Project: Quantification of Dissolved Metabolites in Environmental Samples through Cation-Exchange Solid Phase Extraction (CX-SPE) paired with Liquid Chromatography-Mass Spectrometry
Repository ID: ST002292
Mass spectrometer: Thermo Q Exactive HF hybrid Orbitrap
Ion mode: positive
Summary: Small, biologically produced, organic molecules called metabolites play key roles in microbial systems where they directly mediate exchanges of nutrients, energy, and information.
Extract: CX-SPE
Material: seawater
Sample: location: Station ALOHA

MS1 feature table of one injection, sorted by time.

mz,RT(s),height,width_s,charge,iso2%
356.881,774,1.8e4,60,-,-
114.103,776,2.2e4,7,-,-
106.053,779,3.1e4,21,-,-
146.926,780,1.7e4,93,-,-
304.900,780,1.6e4,77,-,-
102.067,781,5.5e4,9,-,-
296.053,782,6.2e4,86,-,-
212.056,782,2.4e4,10,-,-
275.278,782,1.6e4,43,-,-
294.874,783,1.6e4,42,-,-
352.047,784,1.8e4,41,-,-
240.918,785,3.0e4,80,-,-
120.941,785,1.8e4,87,-,-
357.990,785,1.7e4,47,-,-
126.078,785,1.6e4,18,-,-
181.034,786,8.4e4,274,-,-
322.867,786,1.8e4,81,-,-
229.118,786,1.7e4,123,-,-
226.905,794,2.8e4,82,-,-
106.053,794,3.2e4,198,-,-
78.956,799,4.6e4,252,-,-
402.016,801,2.7e4,82,-,-
202.934,801,2.6e4,89,-,-
252.025,802,3.8e4,90,-,-
178.993,802,3.7e4,28,-,-
129.957,802,3.0e4,89,-,-
200.975,802,2.9e4,26,-,-
362.023,807,5.4e4,83,-,-
180.982,809,1.6e4,109,-,-
424.024,809,1.6e4,71,-,-
186.953,809,1.7e4,119,-,-
154.098,810,3.7e4,18,-,-
194.997,817,2.1e4,173,-,-
540.211,817,1.8e4,46,-,-
214.984,818,2.4e4,165,-,-
156.991,819,8.4e4,14,-,-
102.067,819,5.7e4,11,-,-
114.103,819,3.7e4,13,-,-
130.098,819,3.2e4,15,-,-
116.082,819,2.7e4,16,-,-
167.093,819,2.2e4,36,-,-
100.051,819,1.9e4,25,-,-
198.965,819,1.9e4,13,-,-
146.092,819,1.7e4,13,-,-
128.118,819,1.6e4,9,-,-
152.118,819,1.6e4,22,-,-
136.022,821,6.8e4,248,-,-
200.968,821,1.7e4,165,-,-
112.062,822,6.6e4,13,-,-
113.108,822,6.4e4,18,-,-
99.092,822,4.8e4,19,-,-
158.986,822,3.4e4,9,-,-
120.056,822,3.3e4,20,-,-
144.113,822,3.1e4,25,-,-
120.081,822,2.2e4,14,-,-
126.078,822,2.0e4,52,-,-
85.040,822,1.9e4,48,-,-
446.846,822,1.6e4,8,-,-
70.066,823,8.4e4,27,-,-
96.056,823,5.8e4,16,-,-
144.081,823,2.1e4,20,-,-
106.066,823,1.7e4,19,-,-
134.097,823,1.6e4,21,-,-
222.950,824,1.7e4,116,-,-
292.876,825,4.2e4,83,-,-
260.981,826,2.4e4,11,-,-
70.041,826,1.8e4,20,-,-
108.045,826,1.7e4,34,-,-
180.102,830,1.6e4,163,-,-
164.930,831,2.3e4,46,-,-
164.971,831,1.7e4,177,-,-
305.048,832,1.7e4,16,-,-
287.991,833,1.7e4,12,-,-
268.947,834,4.0e4,15,-,-
246.965,835,4.8e4,17,-,-
186.912,837,3.2e4,85,-,-
318.901,838,3.3e4,81,-,-
296.918,838,3.0e4,87,-,-
208.934,839,3.3e4,124,-,-
105.045,840,5.4e4,65,-,-
290.884,841,2.2e4,81,-,-
193.002,842,4.1e4,184,-,-
274.910,843,1.1e5,86,-,-
230.916,843,4.3e4,98,-,-
250.892,843,3.7e4,83,-,-
142.948,843,1.7e4,71,-,-
357.989,843,1.7e4,8,-,-
270.885,844,3.1e4,29,-,-
402.883,845,2.3e4,88,-,-
133.064,845,1.8e4,99,-,-
380.875,846,2.1e4,82,-,-
332.869,846,1.9e4,81,-,-
396.916,846,1.9e4,54,-,-
376.008,846,1.6e4,27,-,-
130.958,849,1.9e4,79,-,-
194.988,849,1.6e4,13,-,-
422.869,849,1.6e4,85,-,-
137.082,849,1.6e4,16,-,-
340.882,850,4.6e4,84,-,-
184.920,850,2.6e4,88,-,-
130.098,850,2.5e4,12,-,-
180.895,850,2.3e4,30,-,-
202.922,850,2.2e4,88,-,-
340.042,850,1.9e4,85,-,-
114.103,850,1.6e4,13,-,-
204.913,851,6.3e4,43,-,-
322.910,851,2.6e4,91,-,-
380.900,851,1.7e4,28,-,-
92.071,852,4.6e4,222,-,-
310.877,852,2.4e4,19,-,-
726.805,853,1.7e4,21,-,-
254.980,856,2.3e4,36,-,-
309.973,858,4.9e4,18,-,-
374.911,858,4.6e4,19,-,-
288.995,858,3.1e4,17,-,-
269.950,858,2.1e4,17,-,-
276.962,858,1.8e4,41,-,-
214.960,858,1.6e4,10,-,-
270.943,858,1.6e4,15,-,-
308.939,859,1.3e5,18,-,-
140.986,859,9.6e4,65,-,-
682.029,859,3.6e4,15,1,-
126.970,859,3.5e4,57,-,-
364.935,859,3.0e4,17,-,-
480.035,859,2.9e4,18,-,-
326.905,859,2.5e4,21,-,-
306.920,860,2.4e4,19,-,-
181.097,860,1.6e4,14,-,-
286.957,861,6.7e4,17,-,-
492.923,861,4.9e4,14,-,-
115.964,861,2.7e4,31,-,-
554.923,861,2.1e4,14,-,-
414.930,861,2.1e4,18,-,-
448.959,862,9.4e4,13,1,-
465.985,862,6.8e4,12,1,-
694.916,862,4.5e4,12,1,-
444.003,862,2.6e4,12,-,-
352.929,862,2.3e4,19,-,-
126.078,862,2.0e4,122,-,-
145.097,862,1.8e4,76,-,-
528.900,863,1.8e4,11,-,-
304.923,864,4.7e4,18,-,-
458.053,865,1.0e5,18,-,-
486.915,865,3.9e4,13,-,-
284.921,865,3.8e4,18,-,-
590.890,865,3.2e4,15,-,-
250.025,865,2.9e4,38,-,-
542.915,865,2.2e4,15,-,-
366.914,866,1.1e5,19,1,-
262.939,866,6.0e4,17,-,-
324.913,866,2.0e4,18,-,-
612.872,866,1.7e4,14,-,-
388.896,867,5.0e4,21,-,-
578.002,867,1.9e4,21,-,-
230.150,867,1.7e4,58,-,-
459.056,868,2.0e4,16,-,-
174.113,869,1.6e4,29,-,-
380.924,871,5.5e4,11,-,-
358.942,872,5.4e4,12,-,-
167.093,872,1.8e4,63,-,-
250.892,873,1.6e4,15,-,-
172.922,875,2.0e4,15,-,-
322.910,875,1.8e4,18,-,-
362.023,875,1.6e4,15,-,-
346.054,877,4.5e4,14,-,-
262.913,877,4.1e4,15,-,-
262.960,877,2.4e4,12,-,-
134.967,878,9.5e4,17,-,-
196.941,878,8.5e4,15,-,-
268.926,878,3.4e4,9,-,-
290.908,878,3.1e4,7,-,-
302.905,878,2.6e4,13,-,-
212.915,878,1.6e4,6,-,-
368.037,879,2.3e4,12,-,-
254.916,879,2.0e4,10,-,-
298.880,880,5.8e4,13,-,-
338.872,880,2.1e4,12,-,-
276.898,881,9.4e4,14,-,-
388.875,881,2.1e4,10,-,-
270.885,883,4.6e4,17,-,-
418.829,883,1.8e4,10,-,-
222.879,883,1.7e4,14,-,-
96.056,884,5.8e4,25,-,-
112.062,884,5.6e4,16,-,-
396.847,884,2.5e4,11,-,-
144.081,884,2.0e4,13,-,-
108.045,884,1.7e4,52,-,-
466.004,884,1.7e4,11,-,-
310.877,885,2.5e4,15,-,-
495.958,885,2.2e4,9,-,-
120.056,886,2.7e4,17,-,-
118.117,886,1.9e4,35,-,-
84.081,886,1.7e4,67,-,-
306.852,887,1.0e5,11,-,-
180.895,887,6.3e4,17,-,-
166.916,887,3.9e4,15,-,-
376.008,887,3.4e4,14,-,-
300.844,887,3.2e4,10,-,-
346.844,887,2.4e4,9,-,-
220.887,887,2.3e4,17,-,-
342.900,887,1.7e4,7,-,-
404.819,888,8.6e4,10,-,-
426.802,888,3.2e4,9,-,-
322.826,888,2.3e4,13,-,-
127.050,888,1.6e4,91,-,-
304.899,889,5.3e4,9,-,-
524.769,889,4.5e4,7,-,-
217.107,889,1.8e4,95,-,-
184.949,889,8.7e4,11,-,-
207.109,889,6.8e4,13,-,-
424.848,889,2.7e4,7,-,-
313.144,889,2.5e4,55,-,-
644.718,889,2.0e4,5,-,-
451.994,889,2.0e4,25,-,-
713.874,889,1.9e4,7,-,-
312.041,889,1.7e4,20,-,-
335.102,890,4.3e4,11,-,-
617.781,890,3.6e4,7,-,-
591.404,890,2.1e4,10,-,-
737.729,890,1.9e4,16,-,-
120.081,890,1.7e4,15,-,-
455.859,890,1.7e4,16,-,-
220.916,891,1.1e5,28,-,-
265.004,891,1.0e5,21,-,-
278.862,891,8.0e4,23,-,-
497.832,891,4.7e4,18,-,-
296.046,891,4.3e4,21,-,-
292.014,891,2.5e4,23,-,-
140.107,891,1.8e4,242,-,-
492.324,891,1.7e4,50,-,-
722.864,892,3.4e4,13,-,-
432.238,892,1.6e4,82,-,-
181.170,892,1.6e4,210,-,-
104.107,893,6.0e4,57,-,-
487.921,893,5.1e4,13,-,-
223.977,893,3.8e4,21,-,-
216.079,893,3.1e4,13,-,-
260.001,893,1.9e4,10,-,-
120.957,893,1.7e4,11,-,-
101.060,893,1.6e4,52,-,-
252.977,894,1.2e5,14,-,-
290.072,894,7.9e4,11,-,-
478.010,894,1.6e4,6,-,-
372.926,895,6.3e4,15,-,-
367.971,895,4.3e4,12,-,-
235.951,895,3.9e4,14,-,-
482.965,895,3.6e4,11,-,-
712.953,895,2.6e4,9,-,-
293.098,895,2.4e4,13,-,-
230.995,895,2.0e4,8,-,-
832.902,895,1.6e4,4,-,-
217.077,896,1.2e5,13,-,-
248.022,896,6.4e4,11,-,-
158.913,896,4.9e4,28,-,-
105.045,896,4.9e4,6,-,-
213.094,896,4.4e4,21,-,-
717.908,896,3.7e4,11,-,-
597.959,896,3.4e4,11,-,-
363.015,896,2.1e4,7,-,-
198.149,896,1.9e4,421,-,-
607.870,897,4.5e4,16,-,-
602.915,897,4.4e4,13,-,-
179.010,897,2.7e4,13,-,-
384.221,898,1.9e4,67,-,-
280.859,898,1.6e4,17,-,-
492.876,899,4.7e4,15,-,-
98.985,899,2.0e4,33,-,-
229.199,899,1.6e4,82,-,-
183.965,900,1.1e5,28,-,-
349.118,900,8.1e4,9,-,-
240.906,900,7.3e4,20,-,-
612.825,900,4.9e4,17,-,-
727.819,900,2.9e4,15,-,-
518.761,900,2.8e4,20,-,-
397.398,900,1.7e4,209,-,-
194.085,901,8.5e4,23,-,-
144.934,901,3.4e4,31,-,-
377.882,902,5.6e4,19,-,-
252.138,902,5.2e4,20,-,-
622.736,902,4.0e4,20,-,-
251.991,902,3.8e4,21,-,-
384.832,902,3.6e4,12,-,-
580.764,902,2.8e4,19,-,-
103.956,902,1.9e4,302,-,-
516.874,902,1.7e4,8,-,-
502.787,903,9.2e4,21,-,-
264.884,903,6.8e4,22,-,-
398.811,903,5.1e4,21,-,-
593.925,903,4.7e4,12,-,-
460.815,903,4.3e4,21,-,-
742.686,903,2.5e4,7,-,-
390.145,903,2.3e4,8,-,-
732.774,903,1.9e4,16,-,-
183.102,903,1.8e4,35,-,-
713.875,903,1.7e4,11,-,-
354.027,904,1.4e5,45,1,11
404.819,904,9.9e4,12,-,-
473.976,904,9.6e4,16,-,-
340.865,904,6.5e4,25,-,-
524.769,904,5.5e4,7,-,-
420.793,904,1.9e4,8,-,-
189.114,904,1.6e4,16,-,-
300.844,905,3.3e4,18,-,-
276.976,905,3.1e4,12,-,-
396.925,905,2.5e4,10,-,-
322.826,905,2.4e4,23,-,-
448.784,905,1.7e4,13,-,-
306.852,906,1.2e5,29,-,-
426.801,906,4.0e4,9,-,-
166.916,906,3.5e4,52,-,-
346.844,907,3.8e4,27,-,-
495.958,910,2.2e4,13,-,-
87.092,912,1.1e5,15,-,-
198.124,912,2.9e4,20,-,-
158.986,912,2.5e4,18,-,-
180.895,913,7.8e4,43,-,-
262.872,913,2.3e4,41,-,-
245.079,913,2.0e4,146,-,-
442.860,913,2.0e4,48,-,-
412.816,913,1.8e4,37,-,-
376.008,914,4.1e4,50,-,-
244.906,916,1.6e4,84,-,-
222.879,917,3.0e4,48,-,-
250.051,918,4.8e4,66,-,-
105.045,918,4.5e4,12,-,-
286.859,918,2.2e4,38,-,-
498.855,919,1.7e4,30,-,-
294.952,921,3.8e4,387,-,-
220.887,921,3.3e4,51,-,-
105.045,927,4.9e4,6,-,-
289.971,927,1.8e4,18,-,-
213.094,927,1.8e4,110,-,-
405.200,930,4.2e4,65,-,-
166.975,935,4.3e4,382,-,-
360.868,936,2.1e4,48,-,-
105.045,937,4.6e4,8,-,-
193.095,937,1.8e4,204,-,-
292.036,944,1.8e4,383,-,-
328.844,944,1.6e4,46,-,-
286.849,957,2.0e4,18,-,-
105.045,957,4.6e4,20,-,-
165.991,964,1.9e4,70,-,-
194.997,965,2.8e4,70,-,-
186.953,966,3.0e4,54,-,-
158.986,968,2.9e4,45,-,-
222.950,969,2.1e4,52,-,-
118.117,972,1.6e4,243,-,-
193.002,974,6.3e4,68,-,-
178.986,976,5.3e4,75,-,-
141.983,977,2.9e4,66,-,-
209.013,977,2.7e4,49,-,-
232.912,977,2.5e4,48,-,-
200.968,977,2.4e4,62,-,-
207.018,978,6.8e4,62,-,-
208.934,978,5.3e4,51,-,-
115.964,978,3.2e4,58,-,-
450.341,978,1.9e4,319,-,-
464.842,978,1.8e4,62,-,-
139.988,979,7.5e4,73,-,-
156.991,979,6.5e4,59,-,-
230.917,979,4.7e4,66,-,-
169.002,979,1.6e4,65,-,-
144.081,979,1.6e4,38,-,-
112.062,980,4.0e4,21,-,-
214.984,980,3.5e4,50,-,-
120.081,980,1.7e4,28,-,-
164.971,981,2.8e4,57,-,-
97.051,981,1.6e4,18,-,-
180.982,983,2.1e4,62,-,-
105.045,985,4.4e4,19,-,-
126.078,985,1.7e4,56,-,-
210.930,990,1.9e4,84,-,-
254.980,996,2.2e4,34,-,-
250.025,998,3.2e4,55,-,-
126.970,999,3.8e4,80,-,-
232.998,1003,1.7e4,37,-,-
91.030,1004,1.1e5,291,-,-
105.045,1008,3.9e4,9,-,-
133.097,1011,5.9e4,52,-,-
266.915,1020,3.2e4,197,-,-
396.917,1020,3.0e4,190,-,-
399.891,1021,1.9e4,155,-,-
144.081,1021,1.7e4,30,-,-
105.045,1022,4.1e4,13,-,-
420.878,1022,1.8e4,90,-,-
70.041,1022,1.6e4,14,-,-
400.888,1023,6.8e4,249,-,-
212.074,1026,3.6e4,10,-,-
61.062,1028,5.4e4,631,-,-
184.889,1030,3.6e4,21,-,-
162.907,1030,2.0e4,17,-,-
224.882,1030,1.9e4,22,-,-
155.087,1030,5.8e4,388,-,-
105.045,1032,3.9e4,9,-,-
322.910,1034,4.7e4,199,-,-
105.045,1041,3.9e4,10,-,-
244.933,1044,3.4e4,208,-,-
382.877,1044,3.0e4,162,-,-
304.900,1044,2.6e4,154,-,-
391.961,1044,1.7e4,121,-,-
